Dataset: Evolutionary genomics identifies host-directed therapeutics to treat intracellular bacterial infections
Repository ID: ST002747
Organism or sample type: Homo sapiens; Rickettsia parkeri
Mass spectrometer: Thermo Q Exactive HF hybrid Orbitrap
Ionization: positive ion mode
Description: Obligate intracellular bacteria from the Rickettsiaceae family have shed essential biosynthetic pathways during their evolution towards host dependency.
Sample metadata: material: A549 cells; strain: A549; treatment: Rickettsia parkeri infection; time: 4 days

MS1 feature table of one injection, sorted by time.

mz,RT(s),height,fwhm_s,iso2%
1446.0296,322,4.1e6,3,-
718.5144,322,2.6e6,2,-
784.1794,322,2.1e6,8,-
557.4929,322,2.0e6,2,-
385.2734,322,1.2e6,3,-
1466.0868,322,1.1e7,2,47
1482.0833,322,4.9e6,4,-
811.6489,322,1.8e6,2,-
1510.1578,323,7.9e6,7,-
1556.1687,323,6.4e6,7,-
1416.0767,323,5.5e6,3,45
717.4667,323,3.1e6,3,-
1535.1403,323,2.9e6,9,-
717.6385,323,2.6e6,2,-
783.3208,323,1.7e6,8,-
1527.1559,323,9.3e6,12,-
301.7964,323,6.0e6,4,-
1558.1262,323,4.2e6,3,59
1520.1018,323,2.4e6,3,-
716.2027,323,1.5e6,2,-
1432.1107,323,6.5e6,3,-
1493.1133,323,3.6e6,4,-
728.5221,323,3.4e6,4,-
718.9144,323,3.1e6,3,-
740.5562,323,2.2e6,5,-
716.9014,323,1.5e6,2,-
723.9882,323,1.3e6,3,-
1460.1419,324,1.1e7,4,-
1552.1682,324,1.0e7,4,-
718.2138,324,2.7e6,3,-
709.5385,324,2.3e6,4,-
1484.1434,324,9.6e6,3,-
301.7874,324,6.7e6,1,-
1541.1728,324,4.9e6,5,-
1578.1801,324,4.9e6,13,-
524.5036,324,2.5e6,4,-
1515.1725,325,4.9e6,9,-
802.5587,325,2.4e6,6,-
1561.1669,325,2.0e6,4,-
506.4935,325,1.5e6,2,-
1582.1764,325,1.5e6,5,-
1553.1708,325,1.0e7,5,-
822.5999,325,7.3e6,9,-
770.5550,325,2.0e6,3,-
704.5579,325,9.5e6,5,-
1536.1734,325,7.6e6,5,79
841.5782,325,1.4e6,3,-
1540.1719,326,5.2e6,6,-
1579.1875,326,4.9e6,9,32
806.6043,326,2.7e6,6,-
749.5781,326,2.4e6,4,-
932.6217,326,1.0e7,8,24
1562.1870,326,3.9e6,4,71
1567.1859,326,1.4e6,5,-
655.5654,327,2.5e6,7,-
226.6472,327,2.4e6,7,-
226.6539,327,2.4e6,5,-
804.5893,327,2.1e6,4,-
976.6843,327,2.0e6,5,-
226.8985,327,1.7e6,5,-
920.6236,327,1.5e6,3,-
664.5287,328,1.6e6,4,-
226.9043,328,1.6e6,5,-
754.5745,328,8.4e6,5,-
713.2228,328,2.1e6,3,-
706.5394,328,1.5e6,3,-
752.5497,328,3.1e6,4,-
719.2364,328,2.3e6,2,-
520.5087,328,1.8e6,11,-
1566.1868,328,1.5e6,4,-
718.9254,329,5.8e6,5,-
718.2452,329,4.3e6,3,-
740.5556,329,3.0e6,4,-
301.7877,329,6.2e6,5,-
1484.1054,329,5.6e6,4,-
1539.1922,329,5.4e6,6,-
718.8822,329,2.2e6,3,-
795.5649,329,1.8e6,5,-
708.5826,329,1.8e6,4,-
1516.1704,329,5.2e6,8,-
718.2064,329,3.6e6,5,-
769.5537,329,2.1e6,2,-
734.6096,329,1.9e6,2,-
711.5680,329,1.5e6,3,-
719.6723,330,7.5e6,3,-
717.4610,330,5.5e6,1,-
692.5231,330,4.5e6,6,-
1392.0784,330,3.6e6,3,51
1449.1592,330,3.4e6,3,-
723.9849,330,2.2e6,3,-
1557.1777,330,1.8e6,3,-
793.5561,330,3.1e6,12,-
894.6061,330,2.5e6,4,-
1552.1686,331,5.8e6,3,-
704.5222,331,5.7e6,4,-
1541.1894,331,2.3e6,2,-
1559.1247,331,2.2e6,2,-
1490.0582,331,2.0e6,3,-
1424.1399,331,1.9e6,2,-
1419.0948,331,1.8e6,2,-
1448.1388,331,1.5e6,4,-
780.5897,331,8.3e6,5,-
1398.0337,331,5.5e6,3,-
1497.1131,331,2.1e6,3,-
1489.1771,332,9.4e6,4,-
1568.1642,332,5.5e6,5,-
484.2817,332,4.1e6,3,-
800.6066,332,4.0e6,9,-
1466.0634,332,3.5e6,4,-
361.2735,332,2.9e6,4,-
1538.0810,332,2.4e6,3,-
825.6470,332,2.4e6,4,-
1440.0481,332,1.7e6,3,-
583.5081,332,8.4e6,5,-
1555.1869,332,7.1e6,5,-
840.5758,332,4.9e6,6,-
1493.1111,332,2.7e6,4,-
1522.1357,332,2.2e6,4,-
364.2609,332,1.7e6,3,-
1540.0862,332,1.5e6,2,-
533.4935,332,1.3e6,3,-
818.6056,332,7.9e6,6,-
705.5255,332,2.7e6,4,-
1560.1384,332,2.5e6,4,-
502.2927,332,2.1e6,3,-
1424.0468,332,1.9e6,3,-
1418.0908,332,1.6e6,4,-
734.9483,333,4.2e6,3,-
728.5399,333,2.6e6,3,-
1534.1180,333,7.8e6,5,-
734.9163,333,3.5e6,3,-
1409.0764,333,2.9e6,4,-
1194.8181,333,2.4e6,2,-
520.5094,333,1.4e6,4,-
1474.0622,334,1.1e7,4,33
1537.1367,334,2.4e6,2,-
821.6748,334,1.8e6,4,-
735.6973,334,4.9e6,4,-
733.4234,334,4.0e6,3,-
753.5522,334,2.7e6,4,-
1425.0512,334,2.5e6,3,-
702.5331,334,2.0e6,4,-
754.5391,334,1.0e7,4,-
865.5816,335,3.8e6,5,-
1533.1746,335,3.0e6,5,-
730.5389,335,5.9e6,5,-
1500.0837,335,2.8e6,2,-
894.6069,335,1.9e6,2,-
920.6220,336,1.0e7,3,-
782.6048,336,6.5e6,5,-
1490.1453,336,3.8e6,4,-
844.6235,336,2.3e6,5,-
373.5303,336,1.5e6,2,-
760.1847,336,6.7e6,2,-
1435.0922,336,5.6e6,4,-
847.6892,336,2.6e6,6,-
1492.1373,336,2.1e6,3,-
754.7588,337,4.1e6,3,-
766.4774,337,4.0e6,6,-
761.7767,337,9.2e6,4,-
760.2689,337,3.3e6,2,-
1466.1498,337,3.2e6,5,-
861.7064,337,2.5e6,6,-
759.3761,337,9.1e6,2,-
1434.0886,337,5.5e6,5,-
760.2196,338,8.8e6,4,-
782.5670,338,2.5e6,7,-
758.3543,338,1.2e6,3,-
380.2986,338,3.2e6,5,-
380.0478,338,2.9e6,6,-
380.0329,339,4.4e6,5,-
380.2837,339,4.1e6,5,-
760.9032,339,3.0e6,2,-
1519.9370,339,2.9e6,3,-
760.9638,339,1.1e7,4,-
760.7354,339,3.9e6,4,-
1580.1039,339,2.1e6,3,-
762.8472,339,1.5e6,4,-
760.2516,340,5.0e6,4,-
766.5148,340,2.9e6,3,-
761.7700,340,4.4e6,2,-
1461.1072,341,8.7e6,4,-
605.5502,341,5.5e6,17,-
386.7885,341,2.0e6,4,-
1493.1711,341,3.7e6,4,-
1472.1074,341,2.6e6,3,-
386.5509,341,1.9e6,2,-
1576.1515,342,1.0e7,6,-
386.5377,342,2.0e6,4,-
1547.0621,342,2.0e6,4,-
1487.1232,342,9.1e6,6,-
1503.1187,342,3.4e6,8,-
606.5539,343,2.5e6,11,-
746.5665,343,1.7e6,4,-
676.5266,343,1.6e6,3,-
301.7975,343,6.9e6,3,-
730.5753,343,5.5e6,5,-
734.5989,343,3.1e6,5,-
846.6371,343,7.1e6,5,-
804.5745,343,5.7e6,5,-
808.5825,343,4.2e6,8,-
1498.1204,343,4.0e6,3,66
787.8571,344,6.7e6,4,-
787.9850,344,2.8e6,3,-
786.9507,344,2.7e6,5,-
785.3719,344,2.6e6,2,-
1578.1535,344,1.1e7,4,-
1518.1841,344,6.5e6,4,-
792.7999,344,4.5e6,5,-
1580.1769,344,3.9e6,5,-
1524.1393,344,3.9e6,4,-
787.7142,344,3.7e6,3,-
780.4755,344,3.5e6,6,-
887.7219,344,3.1e6,6,-
882.6086,344,2.8e6,4,-
864.6409,344,2.0e6,7,-
393.2928,344,2.0e6,3,-
1559.2063,345,3.4e6,6,-
805.5784,345,2.8e6,5,-
873.7049,345,2.6e6,6,-
264.2686,345,1.9e6,5,-
824.6155,345,9.3e6,6,-
787.4941,345,3.6e6,6,-
788.0262,345,2.6e6,5,-
674.5120,345,2.6e6,2,-
756.5905,346,7.3e6,12,-
785.3298,346,6.6e6,5,-
1525.1420,346,4.1e6,4,-
733.5584,346,2.0e6,14,-
393.0424,346,1.9e6,4,-
782.6065,346,1.1e7,9,-
1534.1826,346,8.9e6,5,-
1558.2083,346,8.4e6,7,-
863.6364,346,7.5e6,6,-
751.5884,346,2.2e6,4,-
814.5596,346,2.1e6,4,-
844.6543,346,2.1e6,8,-
702.5420,346,6.8e6,5,-
1562.1552,346,4.6e6,5,-
1508.1658,346,3.6e6,4,-
757.5586,346,2.1e6,8,-
733.6250,347,8.8e6,4,-
1583.2169,347,7.0e6,6,-
1511.1233,347,4.6e6,5,-
795.5720,347,2.5e6,5,-
760.1969,347,1.5e6,2,-
1558.1051,347,1.4e6,2,-
777.5631,347,1.0e7,8,-
1538.1450,347,9.3e6,6,-
840.5746,347,2.3e6,4,-
892.5995,347,2.3e6,5,-
1541.0989,347,2.2e6,4,-
743.5776,347,1.7e6,5,-
1543.1874,347,1.7e6,4,-
803.5771,347,1.6e6,4,-
631.5657,348,5.6e6,6,-
1563.1579,348,4.8e6,7,-
703.5460,348,2.3e6,4,-
1582.2134,348,8.7e6,7,-
1513.1399,348,8.2e6,5,-
1528.1630,348,5.2e6,2,-
1518.0911,348,2.9e6,3,-
1580.2000,348,8.1e6,4,-
1478.1213,348,6.1e6,7,50
891.5969,348,4.6e6,6,-
802.5735,348,3.7e6,4,-
1544.1976,348,3.7e6,7,-
1477.0831,348,2.1e6,2,-
728.6041,349,2.0e6,3,-
1468.0724,349,6.3e6,3,-
888.6477,349,4.6e6,6,26
1581.2029,350,7.2e6,4,-
1560.2018,350,7.1e6,6,-
787.0207,350,2.2e6,3,-
1586.2053,350,2.2e6,5,-
1569.2023,350,1.3e6,3,-
812.2028,350,1.3e6,4,-
688.5276,350,8.0e6,4,-
1444.0736,350,6.0e6,4,66
1508.0810,350,5.4e6,4,-
582.5097,350,4.3e6,5,-
1418.0537,350,1.4e6,4,-
1514.1478,350,5.7e6,4,-
482.4935,350,3.0e6,3,-
787.6728,350,2.6e6,2,-
1492.1432,351,4.9e6,3,-
1470.0885,351,2.8e6,8,-
1587.2117,351,2.5e6,4,-
1456.0759,351,2.2e6,4,-
1500.1349,351,1.9e6,6,-
814.5568,351,1.5e6,2,-
825.6192,351,5.9e6,6,-
809.6556,351,5.8e6,9,-
745.6240,351,2.6e6,2,-
756.5544,351,2.4e6,13,-
1534.1010,351,2.4e6,9,-
1472.0958,351,1.4e6,3,-
779.5756,351,1.1e6,4,-
1462.0838,352,9.7e6,4,44
1580.1640,352,7.6e6,5,-
1495.0907,352,5.4e6,4,37
730.5747,352,2.3e6,4,-
583.5127,352,1.7e6,5,-
718.9252,352,1.4e6,4,-
564.5351,352,1.2e6,4,-
1436.1386,352,3.9e6,2,-
1558.0983,352,3.7e6,6,-
826.6231,352,1.7e6,6,-
718.2069,352,1.3e6,2,-
1542.1459,353,5.4e6,4,-
1528.1302,353,4.0e6,5,-
855.6592,353,3.1e6,4,-
768.9397,353,2.0e6,3,-
1494.0847,353,4.8e6,5,-
850.6320,353,2.6e6,10,-
869.6746,353,2.3e6,5,-
764.5594,353,2.3e6,10,-
1565.1753,354,5.2e6,5,-
870.6735,354,2.3e6,6,-
1462.1520,354,5.8e6,3,-
1483.9319,354,1.4e6,5,-
1520.1015,354,2.3e6,5,-
769.7634,354,1.5e6,2,-
1564.1699,355,5.0e6,5,-
766.5723,355,1.5e6,2,-
658.5850,355,1.3e6,2,-
1540.1868,355,9.3e6,3,-
603.5346,355,6.3e6,7,-
1562.1245,355,3.7e6,4,-
1438.1531,355,3.4e6,3,-
1535.1042,355,2.5e6,3,-
1568.2200,355,2.2e6,4,-
917.6107,356,2.1e6,5,-
1566.2119,356,4.5e6,6,-
657.5823,356,2.5e6,6,-
1540.2068,357,1.1e7,6,-
301.7968,357,8.4e6,12,-
1263.8276,357,3.4e6,4,-
820.5809,357,1.7e6,2,-
1519.1916,357,6.0e6,5,-
1480.1644,357,1.8e6,7,-
1567.2185,357,3.6e6,7,-
624.6411,357,1.9e6,3,-
638.6558,357,1.9e6,5,-
805.5761,357,1.9e6,4,-
1570.2115,357,1.9e6,4,-
1507.1873,358,6.0e6,6,-
1438.1215,358,5.3e6,3,-
1463.0963,358,4.2e6,3,-
720.9579,358,2.3e6,4,-
1522.1994,359,3.4e6,3,-
742.5722,359,2.0e6,4,-
1534.2053,359,7.4e6,7,-
721.6896,359,4.5e6,4,-
1508.1908,359,3.0e6,7,-
1444.0734,359,1.9e6,3,-
715.5471,359,1.4e6,10,-
540.5352,359,4.4e6,4,-
1446.1286,360,9.6e6,4,49
1496.1245,360,6.0e6,5,-
764.6139,360,2.6e6,4,-
1384.0424,360,1.7e6,2,-
1520.1000,360,1.7e6,3,-
1470.0902,361,7.8e6,5,-
1538.1557,361,3.9e6,7,-
752.3717,361,2.2e6,3,-
747.2609,361,2.0e6,4,-
824.6126,361,1.7e6,3,-
750.6158,361,8.6e6,7,-
1522.1488,361,8.3e6,3,-
301.7882,361,8.2e6,11,-
585.5249,361,4.5e6,5,-
1503.0972,361,4.3e6,4,-
1548.2180,361,3.6e6,6,-
752.3354,361,3.1e6,5,-
740.9411,361,2.2e6,6,-
364.2607,361,1.7e6,3,-
736.5436,362,3.8e6,3,-
1526.1612,362,3.6e6,6,-
327.0780,362,2.6e6,3,-
373.0565,362,1.4e6,4,-
1342.9258,362,8.3e6,3,47
746.9750,362,7.0e6,7,-
746.2185,362,4.5e6,5,-
486.2981,362,2.8e6,4,-
1513.1334,362,2.7e6,4,-
748.8048,362,1.9e6,4,-
373.0450,362,1.9e6,4,-
746.2390,362,6.8e6,4,-
746.9520,362,3.4e6,4,-
846.6382,362,2.4e6,6,-
1505.1089,362,2.1e6,5,-
833.7095,362,2.1e6,6,-
1478.0920,363,5.9e6,4,-
708.5121,363,2.2e6,5,-
373.2960,363,1.6e6,5,-
747.7611,363,7.2e6,4,-
745.4310,363,5.8e6,6,-
841.6406,363,3.2e6,4,-
847.7263,363,2.2e6,5,-
